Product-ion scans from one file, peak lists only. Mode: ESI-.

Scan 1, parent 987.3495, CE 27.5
[117.0345, 0.35] / [119.0501, 0.14] / [145.0293, 1.00] / [146.0328, 0.03] /
[163.0399, 0.17] / [487.1601, 0.84] / [488.1635, 0.07]

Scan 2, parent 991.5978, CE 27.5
[453.3003, 0.04] / [485.3262, 0.11] / [503.3369, 1.00] / [504.3403, 0.09]

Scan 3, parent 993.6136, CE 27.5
[71.0501, 0.09] / [205.1595, 0.05] / [355.2639, 0.04] / [369.2790, 0.07] /
[413.2681, 0.03] / [423.3259, 0.15] / [439.3215, 0.09] / [441.3364, 0.59] /
[442.3394, 0.05] / [455.3159, 0.06] / [473.3265, 0.22] / [485.3265, 0.32] /
[503.3370, 1.00] / [504.3402, 0.08]

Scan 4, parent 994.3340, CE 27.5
[85.0294, 0.04] / [113.0244, 0.07] / [132.0216, 0.04] / [133.0294, 0.45] /
[134.0375, 0.09] / [135.0451, 0.22] / [137.0607, 0.03] / [161.0243, 1.00] /
[179.0348, 0.17] / [193.0503, 0.10] / [284.0559, 0.05] / [814.2555, 0.54] /
[815.2582, 0.07] / [994.3347, 0.03]

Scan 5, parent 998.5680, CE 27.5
[199.0171, 0.78] / [204.8154, 0.77] / [243.1919, 0.87] / [243.2169, 0.90] /
[273.3161, 0.69] / [506.6001, 0.81] / [514.8082, 0.82] / [678.2996, 0.94] /
[929.7513, 1.00]

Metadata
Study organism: Osmanthus fragrans
MS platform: Q Exactive
Study: Reference metabolome of Osmanthus fragrans, several tissues, redundant spectra removed
